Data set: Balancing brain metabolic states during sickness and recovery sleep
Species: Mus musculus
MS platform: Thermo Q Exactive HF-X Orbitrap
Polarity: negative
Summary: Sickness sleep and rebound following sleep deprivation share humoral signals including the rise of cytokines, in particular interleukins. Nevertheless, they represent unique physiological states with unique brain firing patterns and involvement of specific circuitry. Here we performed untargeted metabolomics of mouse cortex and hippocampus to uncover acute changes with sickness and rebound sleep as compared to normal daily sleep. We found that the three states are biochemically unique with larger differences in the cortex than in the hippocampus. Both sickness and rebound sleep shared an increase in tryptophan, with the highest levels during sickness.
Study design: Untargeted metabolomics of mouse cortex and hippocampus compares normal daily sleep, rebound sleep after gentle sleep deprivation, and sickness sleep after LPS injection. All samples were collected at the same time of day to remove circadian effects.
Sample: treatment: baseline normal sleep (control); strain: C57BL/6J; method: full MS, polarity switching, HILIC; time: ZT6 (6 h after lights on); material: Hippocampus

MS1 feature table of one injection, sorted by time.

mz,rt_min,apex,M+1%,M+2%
802.7346,15.98,3.5e5,-,-
772.2452,15.98,3.4e5,-,-
83.7249,15.98,3.4e5,-,-
686.2771,15.98,3.3e5,75,-
817.7216,15.98,3.3e5,-,-
386.8590,15.98,3.3e5,-,-
100.2180,15.98,3.1e5,-,-
739.2587,15.98,3.1e5,66,-
364.8770,16.00,2.9e6,-,-
204.9130,16.00,2.8e6,-,-
546.8246,16.00,2.1e6,9,-
430.8487,16.00,2.1e6,-,-
559.8142,16.00,1.9e6,7,-
124.0014,16.00,1.5e6,-,-
738.7576,16.00,1.4e6,15,-
280.9207,16.00,1.2e6,-,-
348.3871,16.00,1.0e6,-,-
356.9038,16.00,1.0e6,-,-
711.7567,16.00,7.8e5,-,-
246.9422,16.00,6.3e5,-,-
666.2810,16.00,5.7e5,41,-
732.0920,16.00,4.7e5,-,-
204.9704,16.00,4.5e5,-,-
150.9623,16.00,4.2e5,-,-
295.4050,16.00,3.8e5,-,-
374.3687,16.00,3.8e5,-,-
296.9189,16.00,3.7e5,-,-
806.7259,16.00,3.4e5,-,-
447.3473,16.00,3.4e5,-,-
580.3123,16.00,3.4e5,-,-
244.9055,16.02,3.7e6,-,-
145.9834,16.02,2.8e6,-,-
162.9640,16.02,8.9e5,-,-
162.9568,16.02,8.8e5,-,-
162.9773,16.02,6.3e5,-,-
256.9266,16.02,4.6e5,-,-
378.8856,16.02,4.2e5,-,-
188.9442,16.02,3.8e5,-,-
228.9606,16.02,3.6e5,-,-
87.0450,16.04,3.1e6,-,-
138.9413,16.04,1.8e6,-,-
699.7479,16.04,4.6e5,-,-
100.9939,16.04,4.4e5,-,-
157.1232,16.06,4.1e6,-,-
178.9338,16.06,3.9e6,-,-
93.0345,16.06,3.8e6,-,-
129.0920,16.06,2.3e6,-,-
375.8686,16.06,1.7e6,-,-
620.7832,16.06,8.2e5,-,-
587.7978,16.06,6.3e5,-,-
673.7658,16.06,6.2e5,-,-
640.7800,16.06,6.0e5,-,-
693.7622,16.06,5.3e5,-,-
726.7485,16.06,5.1e5,-,-
593.7831,16.06,5.0e5,-,-
746.7450,16.06,4.9e5,-,-
567.8009,16.06,4.7e5,-,-
646.7654,16.06,4.3e5,-,-
779.7310,16.06,4.2e5,-,-
840.6992,16.06,3.4e5,-,-
461.8371,16.06,3.3e5,-,-
529.8099,16.06,3.2e5,-,-
121.0293,16.08,4.1e6,-,-
112.0515,16.08,2.4e6,-,-
408.8546,16.08,2.1e6,-,-
355.8725,16.08,2.0e6,-,-
522.8059,16.08,1.2e6,-,-
628.7705,16.08,8.7e5,-,-
434.8361,16.08,7.7e5,-,-
487.8182,16.08,6.1e5,-,-
454.8326,16.08,5.1e5,-,-
734.7354,16.08,4.8e5,-,-
562.7984,16.08,4.8e5,-,-
381.8540,16.08,4.7e5,-,-
681.7528,16.08,4.2e5,-,-
416.8416,16.10,4.7e6,-,-
456.8343,16.10,1.8e6,-,-
363.8596,16.10,8.0e5,-,-
288.8955,16.10,7.3e5,-,-
401.8502,16.10,6.8e5,-,-
284.8981,16.10,6.7e5,-,-
383.8558,16.10,6.3e5,-,-
495.8052,16.10,5.7e5,-,-
486.8154,16.10,4.7e5,-,-
462.8193,16.10,3.8e5,-,-
500.8238,16.10,3.7e5,-,-
552.7872,16.10,3.7e5,-,-
750.7090,16.10,3.2e5,-,-
95.9856,16.11,1.4e6,-,-
472.8081,16.11,9.3e5,-,-
246.9038,16.11,8.1e5,-,-
538.7800,16.11,7.5e5,-,-
340.8584,16.11,6.6e5,-,-
409.8373,16.11,6.1e5,-,-
380.8510,16.11,6.1e5,-,-
442.8231,16.11,5.3e5,-,-
644.7446,16.11,5.2e5,-,-
446.8228,16.11,5.1e5,-,-
578.7726,16.11,3.6e5,-,-
366.8436,16.13,3.1e6,-,-
432.8155,16.13,3.0e6,-,-
274.8869,16.13,1.7e6,-,-
198.9050,16.13,1.7e6,-,-
134.0470,16.13,1.3e6,-,-
488.7820,16.13,8.9e5,-,-
554.7539,16.13,6.2e5,-,-
368.8418,16.13,5.0e5,-,-
314.8794,16.13,4.9e5,-,-
222.9237,16.13,4.4e5,-,-
180.9320,16.13,4.4e5,-,-
462.7968,16.13,3.9e5,-,-
532.7720,16.13,3.3e5,-,-
434.8134,16.13,3.3e5,-,-
326.8513,16.15,4.7e6,4,18
200.9418,16.15,2.4e6,-,-
382.8177,16.15,2.1e6,-,-
234.8944,16.15,2.1e6,-,-
448.7895,16.15,2.0e6,-,-
156.9518,16.15,1.5e6,-,-
262.8776,16.15,1.2e6,-,-
304.8693,16.15,1.1e6,-,-
161.9573,16.15,1.0e6,-,-
244.9315,16.15,7.3e5,-,-
504.7563,16.15,6.2e5,-,-
296.8946,16.15,6.0e5,-,-
396.8249,16.15,5.6e5,-,-
586.7022,16.15,5.2e5,-,-
356.8325,16.15,4.6e5,-,-
384.8158,16.15,4.4e5,-,-
174.9519,16.15,4.1e5,-,-
570.7280,16.15,4.1e5,-,-
450.7877,16.15,3.7e5,-,-
342.8251,16.17,4.3e6,4,20
101.0606,16.17,3.8e6,-,-
143.1076,16.17,2.9e6,-,-
398.7916,16.17,2.0e6,-,-
464.7633,16.17,1.5e6,-,-
400.7896,16.17,6.2e5,-,-
282.8874,16.17,6.1e5,-,-
520.7300,16.17,5.9e5,-,-
252.9049,16.17,5.7e5,-,-
466.7612,16.17,5.1e5,-,-
412.7990,16.17,4.5e5,-,-
602.6758,16.17,3.9e5,-,-
494.7449,16.17,3.5e5,-,-
334.8507,16.17,3.3e5,-,-
162.9474,16.19,3.7e6,-,-
290.8608,16.19,1.3e6,-,-
480.7373,16.19,1.1e6,-,-
372.8064,16.19,5.5e5,-,-
536.7040,16.19,4.8e5,-,-
482.7354,16.19,4.6e5,-,-
320.8432,16.21,1.7e6,-,-
177.9312,16.21,1.6e6,-,-
194.9078,16.21,1.5e6,-,-
141.9734,16.21,1.2e6,-,-
428.7728,16.21,4.3e5,-,-
322.8413,16.21,4.1e5,-,-
618.6498,16.21,3.2e5,-,-
358.7992,16.23,4.4e6,5,30
143.1076,16.23,3.0e6,-,-
129.0920,16.23,2.4e6,-,-
414.7656,16.23,2.1e6,-,-
496.7114,16.23,1.5e6,-,-
416.7637,16.23,8.3e5,-,-
420.7996,16.23,6.6e5,-,-
498.7093,16.23,6.3e5,-,-
458.7555,16.23,4.6e5,-,-
596.6681,16.23,3.6e5,-,-
254.8716,16.25,1.1e6,-,-
300.8594,16.25,5.8e5,-,-
252.8665,16.25,5.7e5,-,-
634.6239,16.25,4.2e5,-,-
552.6780,16.25,3.8e5,-,-
216.9157,16.26,2.5e6,-,-
298.8613,16.26,2.3e6,-,-
134.0471,16.26,1.4e6,-,-
242.8949,16.26,4.9e5,-,-
412.8249,16.26,3.2e5,-,-
430.7395,16.28,3.9e6,5,36
112.0515,16.28,2.7e6,-,-
350.8245,16.28,1.1e6,-,-
210.8818,16.28,9.2e5,-,-
474.7294,16.28,8.7e5,-,-
102.0559,16.28,7.6e5,-,-
172.9259,16.28,7.0e5,-,-
183.9652,16.28,5.4e5,-,-
378.7693,16.28,4.3e5,-,-
476.7272,16.28,4.2e5,-,-
308.8329,16.28,4.2e5,-,-
450.7809,16.28,4.1e5,-,-
87.0451,16.30,3.0e6,-,-
512.6852,16.30,2.4e6,-,-
177.9313,16.30,2.1e6,-,-
84.0090,16.30,1.6e6,-,-
141.9735,16.30,1.4e6,-,-
514.6831,16.30,1.3e6,-,-
388.7805,16.30,1.3e6,-,-
119.0015,16.30,1.1e6,-,-
89.0243,16.30,1.1e6,-,-
398.8174,16.30,9.9e5,-,-
74.9678,16.30,6.9e5,-,-
438.7715,16.30,6.8e5,-,-
240.8572,16.30,6.7e5,-,-
568.6524,16.30,6.3e5,-,-
536.7298,16.30,5.9e5,-,-
360.8618,16.30,5.9e5,-,-
160.9454,16.30,4.7e5,-,-
218.9138,16.30,3.9e5,-,-
652.5962,16.30,3.8e5,-,-
614.6399,16.30,3.8e5,-,-
390.7786,16.30,3.5e5,-,-
400.8156,16.30,3.4e5,-,-
352.8227,16.30,3.4e5,-,-
570.6499,16.30,3.2e5,-,-
636.6865,16.30,3.1e5,-,-
157.1233,16.32,4.0e6,-,-
250.8683,16.32,3.6e6,-,-
306.8347,16.32,2.1e6,-,-
436.7735,16.32,1.9e6,-,-
312.8687,16.32,1.6e6,-,-
612.6421,16.32,6.7e5,-,-
650.5982,16.32,5.4e5,-,-
488.7367,16.32,4.8e5,-,-
574.6858,16.32,3.6e5,-,-
268.8789,16.34,3.3e5,-,-
174.9745,16.36,3.2e5,-,-
115.0764,16.38,4.5e6,-,-
138.0195,16.38,3.5e6,-,-
100.9855,16.38,1.0e6,-,-
444.7469,16.38,5.3e5,-,-
121.0294,16.40,4.0e6,-,-
526.6927,16.40,5.1e5,-,-
174.9523,16.40,4.1e5,-,-
101.0607,16.41,3.9e6,-,-
564.6487,16.41,3.9e5,-,-
96.9695,16.43,1.7e6,-,-
78.9589,16.47,2.6e6,-,-
502.7442,16.47,7.0e5,12,22
464.7879,16.49,1.4e6,-,-
524.7258,16.49,4.0e5,-,-
486.7701,16.51,5.0e5,-,-
290.8608,16.53,8.4e5,-,-
157.1232,16.55,4.0e6,-,-
112.0515,16.55,2.2e6,-,-
426.8320,16.55,1.4e6,-,-
448.8141,16.55,1.2e6,-,-
174.9520,16.55,7.3e5,-,-
662.7349,16.55,3.8e5,-,-
640.7526,16.55,3.6e5,-,-
128.0351,16.56,4.5e6,-,-
196.9384,16.56,4.0e6,-,-
94.9902,16.56,2.4e6,-,-
96.9695,16.56,1.8e6,-,-
388.8763,16.56,1.8e6,-,-
234.8943,16.56,1.1e6,-,-
602.7964,16.56,6.5e5,-,-
624.7785,16.56,5.6e5,-,-
78.9588,16.58,2.9e6,-,-
174.9600,16.58,6.8e5,-,-
432.8402,16.58,5.6e5,-,-
274.8866,16.58,3.5e5,-,-
252.9049,16.58,3.1e5,-,-
174.9745,16.60,6.4e5,-,-
94.9901,16.62,2.2e6,-,-
410.8582,16.62,1.3e6,-,-
115.0763,16.64,4.7e6,-,-
78.9590,16.64,2.9e6,-,-
134.0471,16.64,1.3e6,-,-
586.8224,16.64,9.5e5,-,-
143.1076,16.66,3.1e6,-,-
564.8404,16.66,1.2e6,-,-
218.9204,16.66,3.6e5,-,-
608.8046,16.66,3.6e5,-,-
157.1232,16.68,3.9e6,-,-
138.0195,16.68,3.7e6,-,-
96.9695,16.68,1.9e6,-,-
101.0606,16.70,3.9e6,-,-
87.0450,16.70,3.0e6,-,-
219.1752,16.70,2.9e6,-,-
171.1389,16.70,1.2e6,-,-
394.8841,16.70,8.4e5,-,-
128.0352,16.72,4.6e6,-,-
143.1075,16.72,2.8e6,-,-
179.0559,16.72,9.2e5,-,-
275.8817,16.75,7.0e5,21,-
128.0352,16.77,4.5e6,-,-
84.0090,16.77,1.5e6,-,-
96.9695,16.79,1.9e6,-,-
191.0196,16.79,5.5e5,-,-
272.8874,16.79,3.7e5,-,-
143.1076,16.81,2.9e6,-,-
570.8484,16.81,5.7e5,-,-
87.0450,16.83,3.2e6,-,-
93.0345,16.85,4.0e6,-,-
78.9590,16.85,3.4e6,-,-
219.1752,16.85,3.1e6,-,-
129.0919,16.85,2.5e6,-,-
94.9902,16.85,2.4e6,-,-
176.9606,16.85,1.5e6,-,-
89.0243,16.85,1.2e6,-,-
174.9745,16.85,7.8e5,-,-
214.9365,16.90,9.6e5,-,-
121.0293,16.92,4.1e6,-,-
101.0607,16.92,4.0e6,-,-
73.0294,16.92,1.9e6,-,-
134.0471,16.92,1.2e6,-,-
166.9935,16.92,1.2e6,-,-
94.9805,16.94,4.5e6,-,-
93.0012,16.94,8.1e5,-,-
171.1390,16.96,1.5e6,-,-
84.0090,16.96,1.4e6,-,-
174.9378,16.96,8.1e5,-,-
78.9590,16.98,3.0e6,-,-
143.1076,16.98,3.0e6,-,-
219.1752,16.98,2.9e6,-,-
174.9520,16.98,9.3e5,-,-
128.0352,17.02,4.8e6,-,-
112.0515,17.02,2.2e6,-,-
179.0559,17.02,9.9e5,-,-
176.9357,17.04,4.5e5,-,-
372.9022,17.05,3.0e6,3,-
94.9805,17.07,4.6e6,-,-
96.9695,17.07,2.0e6,-,-
256.8712,17.09,3.5e5,-,-
548.8663,17.11,2.2e6,4,-
73.0294,17.11,1.9e6,-,-
115.0763,17.13,4.5e6,-,-
121.0293,17.13,4.0e6,-,-
138.0195,17.13,3.7e6,-,-
94.9902,17.13,2.4e6,-,-
238.8915,17.13,7.1e5,-,-
101.0243,17.13,5.6e5,-,-
157.1232,17.15,3.9e6,-,-
143.1076,17.15,3.1e6,-,-
84.0090,17.17,1.3e6,-,-
174.9750,17.17,7.6e5,-,-
129.0920,17.19,2.4e6,-,-
176.9606,17.19,1.4e6,-,-
156.9421,17.19,3.2e5,-,-
94.9805,17.20,4.5e6,-,-
219.1752,17.20,3.0e6,-,-
143.1076,17.20,2.9e6,-,-
212.9124,17.20,1.9e6,-,-
174.9522,17.20,1.1e6,-,-
94.9805,17.24,4.5e6,-,-
89.0243,17.24,1.0e6,-,-
196.9384,17.28,3.6e6,-,-
143.1075,17.28,3.0e6,-,-
157.1232,17.30,4.0e6,-,-
128.0352,17.32,4.7e6,-,-
101.0607,17.32,4.1e6,-,-
94.9902,17.32,2.3e6,-,-
115.0763,17.34,4.3e6,-,-
214.9365,17.34,1.0e6,-,-
93.0345,17.41,3.7e6,-,-
143.1076,17.43,3.1e6,-,-
174.9520,17.43,9.4e5,-,-
129.0920,17.45,2.3e6,-,-
96.9695,17.45,2.0e6,-,-
73.0294,17.45,1.8e6,-,-
171.1391,17.45,1.4e6,-,-
89.0244,17.45,1.0e6,-,-
179.0559,17.45,9.9e5,-,-
94.9805,17.47,4.6e6,-,-
219.1753,17.47,3.3e6,-,-
94.9903,17.47,2.3e6,-,-
112.0515,17.47,2.3e6,-,-
212.9124,17.47,1.6e6,-,-
176.9607,17.47,1.5e6,-,-
724.8324,17.47,4.2e5,-,-
128.0352,17.49,4.5e6,-,-
121.0294,17.49,3.9e6,-,-
196.9386,17.49,3.3e6,-,-
87.0450,17.49,3.1e6,-,-
134.0471,17.50,1.2e6,-,-
166.9935,17.50,1.1e6,-,-
174.9384,17.52,7.9e5,-,-
129.0919,17.54,2.2e6,-,-
174.9590,17.54,1.9e6,-,-
84.0090,17.54,1.5e6,-,-
102.0559,17.54,6.6e5,-,-
101.0607,17.56,4.1e6,-,-
93.0344,17.56,3.8e6,-,-
196.9384,17.56,3.2e6,-,-
94.9902,17.56,2.3e6,-,-
112.0515,17.56,2.1e6,-,-
121.0293,17.58,4.0e6,-,-
96.9695,17.58,1.9e6,-,-
174.9521,17.60,9.7e5,-,-
219.1752,17.66,3.1e6,-,-
94.9903,17.67,2.4e6,-,-
112.0515,17.67,2.1e6,-,-
138.0195,17.71,3.8e6,-,-
78.9590,17.71,3.3e6,-,-
196.9384,17.71,3.0e6,-,-
352.9245,17.71,8.3e5,-,-
158.9502,17.71,3.5e5,-,-
84.0090,17.73,1.4e6,-,-
89.0243,17.73,1.1e6,-,-
